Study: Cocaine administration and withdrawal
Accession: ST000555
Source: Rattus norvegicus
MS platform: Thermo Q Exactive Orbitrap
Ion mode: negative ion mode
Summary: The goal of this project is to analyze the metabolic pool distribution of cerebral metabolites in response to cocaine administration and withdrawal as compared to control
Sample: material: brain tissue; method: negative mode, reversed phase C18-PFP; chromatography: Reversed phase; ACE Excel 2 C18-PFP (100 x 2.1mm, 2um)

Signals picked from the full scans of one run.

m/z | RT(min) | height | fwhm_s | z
587.4 | 6.04 | 6.1e3 | 5 | -
137.1 | 6.04 | 5.9e3 | 9 | -
325.4 | 6.04 | 2.8e4 | 4 | -
354.8 | 6.04 | 1.6e4 | 5 | -
967.9 | 6.04 | 1.5e4 | 11 | -
824.3 | 6.04 | 1.4e4 | 4 | -
326.5 | 6.04 | 1.1e4 | 4 | -
914.6 | 6.04 | 8.4e3 | 5 | -
686.7 | 6.04 | 7.5e3 | 3 | -
923.7 | 6.04 | 7.4e3 | 4 | -
949.7 | 6.04 | 7.3e3 | 3 | -
694.6 | 6.04 | 5.7e3 | 6 | -
794.3 | 6.05 | 2.0e4 | 4 | -
673.3 | 6.05 | 1.6e4 | 2 | -
911.8 | 6.05 | 1.2e4 | 5 | -
968.5 | 6.05 | 1.2e4 | 6 | -
956.7 | 6.05 | 1.1e4 | 4 | 1
434.8 | 6.05 | 9.7e3 | 3 | -
798.0 | 6.05 | 9.7e3 | 7 | 1
636.5 | 6.05 | 8.4e3 | 3 | -
689.5 | 6.05 | 7.7e3 | 4 | -
749.4 | 6.05 | 6.5e3 | 3 | -
477.6 | 6.05 | 5.6e3 | 9 | -
298.3 | 6.05 | 5.5e3 | 5 | -
311.3 | 6.06 | 3.0e4 | 3 | -
740.5 | 6.06 | 2.7e4 | 9 | -
637.0 | 6.06 | 1.6e4 | 6 | -
830.2 | 6.06 | 1.5e4 | 8 | -
343.3 | 6.06 | 1.3e4 | 4 | -
681.5 | 6.06 | 1.2e4 | 4 | -
507.5 | 6.06 | 1.2e4 | 3 | -
648.7 | 6.06 | 1.1e4 | 5 | -
902.5 | 6.06 | 1.1e4 | 3 | -
406.5 | 6.06 | 8.8e3 | 4 | -
991.4 | 6.06 | 7.8e3 | 8 | -
607.6 | 6.06 | 7.1e3 | 7 | -
735.7 | 6.06 | 5.8e3 | 6 | -
250.3 | 6.06 | 5.7e3 | 5 | -
856.5 | 6.06 | 1.9e4 | 12 | -
888.2 | 6.06 | 1.5e4 | 4 | 1
975.0 | 6.06 | 1.3e4 | 4 | -
802.3 | 6.06 | 1.0e4 | 3 | -
918.5 | 6.06 | 8.1e3 | 4 | -
671.8 | 6.06 | 7.6e3 | 3 | -
730.8 | 6.06 | 6.9e3 | 6 | -
835.3 | 6.06 | 5.7e3 | 4 | -
371.2 | 6.07 | 6.6e3 | 3 | -
867.1 | 6.07 | 6.3e3 | 3 | -
422.4 | 6.07 | 5.8e3 | 5 | -
600.6 | 6.07 | 5.8e3 | 7 | -
267.3 | 6.08 | 3.1e4 | 3 | 1
841.3 | 6.08 | 2.2e4 | 12 | 1
806.5 | 6.08 | 1.9e4 | 2 | -
838.0 | 6.08 | 1.7e4 | 3 | -
774.6 | 6.08 | 1.4e4 | 12 | -
85.0 | 6.08 | 1.3e4 | 14 | -
522.6 | 6.08 | 1.3e4 | 7 | -
927.9 | 6.08 | 1.1e4 | 6 | -
487.6 | 6.08 | 1.0e4 | 2 | -
933.0 | 6.08 | 7.1e3 | 3 | -
638.5 | 6.08 | 6.7e3 | 8 | -
611.4 | 6.08 | 6.3e3 | 10 | -
296.3 | 6.08 | 6.2e3 | 2 | -
766.4 | 6.08 | 5.7e3 | 3 | -
547.5 | 6.08 | 5.6e3 | 8 | -
893.1 | 6.09 | 2.0e4 | 9 | -
129.0 | 6.09 | 1.4e4 | 34 | -
676.7 | 6.09 | 1.3e4 | 12 | -
322.4 | 6.09 | 9.9e3 | 2 | 1
527.4 | 6.09 | 8.2e3 | 3 | 1
385.0 | 6.09 | 7.9e3 | 3 | -
805.3 | 6.09 | 7.8e3 | 4 | -
293.2 | 6.09 | 7.4e3 | 4 | -
643.6 | 6.09 | 6.9e3 | 6 | -
652.4 | 6.09 | 6.4e3 | 4 | -
567.6 | 6.09 | 6.2e3 | 6 | -
578.6 | 6.09 | 6.1e3 | 11 | -
127.1 | 6.09 | 6.0e3 | 13 | -
879.4 | 6.09 | 5.8e3 | 7 | -
793.3 | 6.09 | 3.2e4 | 12 | -
925.3 | 6.09 | 2.3e4 | 4 | -
978.8 | 6.09 | 1.5e4 | 5 | -
956.9 | 6.09 | 1.1e4 | 4 | -
701.7 | 6.09 | 8.7e3 | 6 | -
696.7 | 6.09 | 8.6e3 | 5 | -
669.3 | 6.09 | 7.1e3 | 3 | -
642.0 | 6.09 | 6.4e3 | 4 | -
920.1 | 6.09 | 6.1e3 | 5 | -
945.9 | 6.09 | 5.6e3 | 4 | -
875.7 | 6.10 | 2.5e4 | 11 | -
655.5 | 6.10 | 2.4e4 | 10 | -
687.0 | 6.10 | 1.4e4 | 4 | -
299.4 | 6.10 | 1.0e4 | 3 | -
362.5 | 6.10 | 8.8e3 | 3 | -
639.6 | 6.10 | 6.3e3 | 7 | -
906.2 | 6.11 | 1.4e4 | 7 | 1
671.2 | 6.11 | 1.2e4 | 4 | -
649.7 | 6.11 | 1.0e4 | 4 | -
451.6 | 6.11 | 9.3e3 | 4 | -
710.5 | 6.11 | 8.7e3 | 4 | -
391.0 | 6.11 | 7.4e3 | 3 | -
819.3 | 6.11 | 7.2e3 | 4 | -
618.9 | 6.11 | 7.0e3 | 3 | -
785.4 | 6.11 | 6.8e3 | 2 | -
620.6 | 6.11 | 6.7e3 | 7 | -
679.0 | 6.11 | 5.7e3 | 7 | -
859.5 | 6.12 | 3.0e4 | 7 | -
657.7 | 6.12 | 2.3e4 | 4 | -
830.9 | 6.12 | 1.8e4 | 4 | -
672.5 | 6.12 | 1.3e4 | 2 | -
633.9 | 6.12 | 1.2e4 | 11 | -
352.5 | 6.12 | 1.0e4 | 6 | -
443.6 | 6.12 | 9.8e3 | 3 | -
823.9 | 6.12 | 8.6e3 | 3 | -
353.3 | 6.12 | 8.6e3 | 5 | -
826.6 | 6.12 | 7.7e3 | 3 | -
916.8 | 6.12 | 7.7e3 | 4 | -
381.4 | 6.12 | 7.6e3 | 3 | -
680.0 | 6.12 | 5.8e3 | 6 | -
715.6 | 6.12 | 2.1e4 | 12 | -
889.6 | 6.12 | 1.1e4 | 3 | -
652.9 | 6.12 | 1.1e4 | 4 | -
741.6 | 6.12 | 9.9e3 | 7 | -
935.9 | 6.12 | 9.0e3 | 7 | -
249.3 | 6.12 | 8.8e3 | 3 | -
679.5 | 6.12 | 8.4e3 | 4 | -
670.1 | 6.12 | 7.8e3 | 3 | -
726.8 | 6.12 | 6.6e3 | 2 | -
315.3 | 6.12 | 6.4e3 | 5 | -
328.5 | 6.12 | 6.3e3 | 3 | -
704.8 | 6.12 | 5.5e3 | 2 | -
536.6 | 6.13 | 3.7e4 | 11 | 1
562.6 | 6.13 | 3.2e4 | 7 | -
839.5 | 6.13 | 2.3e4 | 3 | -
822.2 | 6.13 | 2.1e4 | 4 | -
745.1 | 6.13 | 1.2e4 | 2 | -
617.3 | 6.13 | 1.1e4 | 4 | -
849.5 | 6.13 | 1.0e4 | 3 | -
302.5 | 6.13 | 9.5e3 | 2 | -
465.5 | 6.13 | 8.5e3 | 4 | -
608.2 | 6.13 | 7.8e3 | 1 | -
372.9 | 6.13 | 7.7e3 | 3 | -
423.4 | 6.13 | 7.5e3 | 7 | -
966.0 | 6.13 | 7.5e3 | 3 | -
778.3 | 6.13 | 6.7e3 | 4 | -
466.5 | 6.13 | 6.6e3 | 5 | -
865.6 | 6.13 | 5.9e3 | 2 | -
855.5 | 6.14 | 2.3e4 | 18 | -
978.4 | 6.14 | 1.5e4 | 3 | -
928.4 | 6.14 | 1.3e4 | 3 | 1
757.8 | 6.14 | 1.0e4 | 2 | -
535.8 | 6.14 | 9.7e3 | 4 | -
308.4 | 6.14 | 8.7e3 | 3 | -
901.6 | 6.14 | 8.5e3 | 11 | -
969.8 | 6.14 | 7.5e3 | 9 | -
802.8 | 6.14 | 7.4e3 | 3 | -
776.5 | 6.14 | 6.8e3 | 4 | -
806.8 | 6.14 | 2.1e4 | 7 | -
684.9 | 6.14 | 2.1e4 | 8 | 1
677.5 | 6.14 | 9.0e3 | 3 | -
378.7 | 6.15 | 2.0e4 | 3 | -
284.4 | 6.15 | 1.6e4 | 14 | -
563.6 | 6.15 | 1.5e4 | 8 | 1
930.5 | 6.15 | 1.3e4 | 8 | -
738.6 | 6.15 | 1.3e4 | 7 | -
591.5 | 6.15 | 7.6e3 | 6 | -
918.4 | 6.15 | 6.4e3 | 4 | -
397.4 | 6.15 | 5.6e3 | 6 | -
758.5 | 6.16 | 2.8e4 | 7 | -
422.7 | 6.16 | 1.7e4 | 3 | -
806.5 | 6.16 | 1.6e4 | 7 | -
378.9 | 6.16 | 1.6e4 | 4 | -
393.4 | 6.16 | 1.5e4 | 3 | -
838.3 | 6.16 | 1.4e4 | 7 | -
684.1 | 6.16 | 1.2e4 | 6 | -
775.6 | 6.16 | 1.1e4 | 14 | -
674.3 | 6.16 | 9.8e3 | 3 | -
675.6 | 6.16 | 8.8e3 | 3 | -
394.3 | 6.16 | 8.4e3 | 4 | -
482.4 | 6.16 | 6.0e3 | 5 | -
583.6 | 6.16 | 5.8e3 | 6 | -
818.2 | 6.17 | 1.5e4 | 7 | -
877.7 | 6.17 | 1.5e4 | 2 | -
880.7 | 6.17 | 1.4e4 | 5 | -
811.1 | 6.17 | 1.3e4 | 4 | -
379.7 | 6.17 | 9.6e3 | 3 | -
900.3 | 6.17 | 7.7e3 | 2 | -
533.6 | 6.17 | 7.0e3 | 8 | -
421.4 | 6.17 | 6.8e3 | 9 | -
803.8 | 6.17 | 6.7e3 | 4 | -
780.2 | 6.17 | 6.6e3 | 5 | -
941.4 | 6.17 | 6.3e3 | 2 | -
982.4 | 6.17 | 6.3e3 | 4 | -
201.1 | 6.17 | 5.9e3 | 2 | -
703.6 | 6.17 | 5.7e3 | 7 | -
823.6 | 6.18 | 2.0e4 | 6 | 1
684.8 | 6.18 | 1.7e4 | 4 | 1
653.4 | 6.18 | 1.3e4 | 18 | -
663.8 | 6.18 | 1.0e4 | 2 | -
682.1 | 6.18 | 9.9e3 | 5 | -
739.8 | 6.18 | 8.3e3 | 5 | -
369.4 | 6.18 | 6.0e3 | 3 | -
807.3 | 6.18 | 2.7e4 | 4 | -
716.6 | 6.18 | 2.4e4 | 7 | -
881.4 | 6.18 | 2.0e4 | 3 | -
830.3 | 6.18 | 1.7e4 | 8 | -
534.6 | 6.18 | 1.0e4 | 6 | -
927.5 | 6.18 | 8.3e3 | 4 | 1
648.5 | 6.18 | 8.1e3 | 5 | -
879.8 | 6.18 | 7.8e3 | 3 | -
917.5 | 6.18 | 7.6e3 | 5 | -
936.6 | 6.18 | 7.4e3 | 2 | 1
739.5 | 6.18 | 7.4e3 | 5 | -
950.9 | 6.18 | 6.4e3 | 4 | -
800.8 | 6.18 | 6.2e3 | 4 | -
730.6 | 6.18 | 5.7e3 | 2 | -
425.3 | 6.19 | 2.3e4 | 3 | 1
441.4 | 6.19 | 2.1e4 | 3 | -
830.0 | 6.19 | 2.0e4 | 6 | -
674.8 | 6.19 | 1.6e4 | 2 | -
903.8 | 6.19 | 1.2e4 | 5 | 1
914.8 | 6.19 | 9.3e3 | 5 | -
199.2 | 6.19 | 8.9e3 | 4 | -
671.0 | 6.19 | 6.7e3 | 6 | -
607.8 | 6.19 | 6.4e3 | 4 | -
967.5 | 6.20 | 1.5e4 | 5 | -
442.3 | 6.20 | 1.2e4 | 2 | -
702.8 | 6.20 | 1.1e4 | 6 | 1
721.5 | 6.20 | 7.2e3 | 6 | -
309.3 | 6.20 | 6.8e3 | 1 | -
917.2 | 6.20 | 5.5e3 | 4 | -
754.5 | 6.20 | 5.5e3 | 7 | -
682.9 | 6.20 | 1.4e4 | 9 | -
328.9 | 6.20 | 1.3e4 | 3 | -
835.6 | 6.20 | 9.8e3 | 5 | 1
671.4 | 6.20 | 8.0e3 | 5 | -
809.3 | 6.20 | 7.8e3 | 3 | -
889.6 | 6.20 | 6.8e3 | 3 | -
893.0 | 6.21 | 2.3e4 | 5 | -
687.1 | 6.21 | 1.5e4 | 3 | -
758.1 | 6.21 | 1.3e4 | 3 | -
777.4 | 6.21 | 9.8e3 | 8 | -
947.9 | 6.21 | 9.4e3 | 2 | -
629.5 | 6.21 | 9.4e3 | 9 | -
979.4 | 6.21 | 8.2e3 | 4 | -
749.9 | 6.21 | 6.3e3 | 4 | -
783.5 | 6.21 | 5.5e3 | 3 | -
278.3 | 6.21 | 5.5e3 | 4 | -
398.9 | 6.22 | 3.0e4 | 2 | -
806.9 | 6.22 | 2.2e4 | 3 | -
723.6 | 6.22 | 1.2e4 | 5 | -
372.9 | 6.22 | 1.1e4 | 2 | -
957.0 | 6.22 | 1.0e4 | 5 | -
683.6 | 6.22 | 9.2e3 | 5 | -
661.6 | 6.22 | 7.5e3 | 4 | -
636.7 | 6.22 | 7.0e3 | 6 | -
808.7 | 6.22 | 6.3e3 | 4 | -
898.2 | 6.22 | 5.6e3 | 5 | 1
744.6 | 6.22 | 5.5e3 | 5 | -
354.9 | 6.23 | 3.8e4 | 2 | 1
698.5 | 6.23 | 3.3e4 | 7 | 1
398.3 | 6.23 | 1.5e4 | 2 | -
720.6 | 6.23 | 1.2e4 | 10 | -
951.4 | 6.23 | 1.1e4 | 7 | -
940.4 | 6.23 | 1.1e4 | 4 | -
684.5 | 6.23 | 1.0e4 | 3 | -
916.1 | 6.23 | 6.6e3 | 5 | -
805.5 | 6.23 | 6.3e3 | 7 | -
606.4 | 6.23 | 6.2e3 | 3 | -
833.6 | 6.23 | 3.9e4 | 6 | 1
854.4 | 6.23 | 3.4e4 | 11 | -
939.0 | 6.23 | 2.1e4 | 5 | -
932.0 | 6.23 | 2.0e4 | 4 | 1
909.8 | 6.23 | 1.2e4 | 9 | -
902.5 | 6.23 | 1.1e4 | 4 | -
928.1 | 6.23 | 9.3e3 | 3 | -
828.4 | 6.23 | 9.3e3 | 5 | -
287.4 | 6.23 | 8.9e3 | 2 | -
933.4 | 6.23 | 8.5e3 | 6 | -
906.5 | 6.23 | 7.6e3 | 12 | -
950.1 | 6.23 | 7.4e3 | 3 | -
892.2 | 6.24 | 3.6e4 | 3 | -
857.6 | 6.24 | 2.6e4 | 4 | 1
890.3 | 6.24 | 1.6e4 | 7 | -
910.9 | 6.24 | 1.3e4 | 3 | 1
839.5 | 6.24 | 1.2e4 | 2 | -
339.4 | 6.24 | 1.1e4 | 3 | -
904.0 | 6.24 | 1.0e4 | 3 | -
745.1 | 6.24 | 8.3e3 | 3 | -
995.8 | 6.24 | 6.7e3 | 3 | -
804.4 | 6.24 | 6.4e3 | 3 | -
815.1 | 6.24 | 5.7e3 | 7 | -
931.0 | 6.25 | 1.5e4 | 10 | -
913.1 | 6.25 | 1.1e4 | 4 | 1
968.6 | 6.25 | 9.8e3 | 4 | -
989.9 | 6.25 | 9.4e3 | 2 | 1
888.6 | 6.25 | 8.0e3 | 6 | -
896.1 | 6.25 | 7.7e3 | 4 | -
924.0 | 6.25 | 7.6e3 | 4 | -
948.4 | 6.25 | 6.5e3 | 3 | -
970.5 | 6.25 | 5.8e3 | 4 | -
992.8 | 6.25 | 5.7e3 | 3 | -
782.8 | 6.26 | 7.7e3 | 6 | -
947.7 | 6.26 | 7.1e3 | 3 | -
962.3 | 6.26 | 6.3e3 | 4 | -
961.1 | 6.26 | 5.6e3 | 4 | -
184.1 | 6.27 | 1.6e4 | 9 | -
824.8 | 6.27 | 1.2e4 | 6 | 1
439.8 | 6.27 | 6.2e3 | 4 | -
484.7 | 6.27 | 2.4e4 | 4 | 1
440.6 | 6.27 | 1.9e4 | 4 | 1
272.8 | 6.27 | 1.9e4 | 6 | -
250.7 | 6.27 | 1.7e4 | 6 | -
188.9 | 6.27 | 1.4e4 | 5 | 1
167.0 | 6.27 | 1.1e4 | 6 | -
612.9 | 6.27 | 1.1e4 | 3 | -
378.8 | 6.27 | 1.0e4 | 4 | -
370.7 | 6.27 | 1.0e4 | 5 | 1
144.9 | 6.27 | 8.4e3 | 9 | -
348.7 | 6.27 | 8.1e3 | 5 | -
295.0 | 6.27 | 7.3e3 | 4 | -
454.5 | 6.27 | 6.7e3 | 4 | -
206.9 | 6.27 | 6.4e3 | 2 | -
400.9 | 6.28 | 3.8e4 | 4 | 1
334.8 | 6.28 | 1.8e4 | 4 | 1
506.9 | 6.28 | 1.3e4 | 4 | -
101.0 | 6.28 | 1.1e4 | 11 | -
228.8 | 6.28 | 9.4e3 | 5 | -
264.7 | 6.28 | 6.7e3 | 6 | -
590.6 | 6.28 | 6.5e3 | 4 | -
392.8 | 6.28 | 6.2e3 | 5 | -
356.6 | 6.29 | 2.7e4 | 5 | 1
348.0 | 6.29 | 1.1e4 | 4 | -
286.8 | 6.29 | 9.4e3 | 5 | -
436.8 | 6.29 | 8.0e3 | 4 | -
185.0 | 6.30 | 1.1e4 | 8 | -
350.8 | 6.31 | 6.4e3 | 4 | -
267.0 | 6.34 | 6.9e3 | 7 | -
279.0 | 6.37 | 5.6e3 | 10 | -
95.0 | 6.42 | 1.2e4 | 26 | -
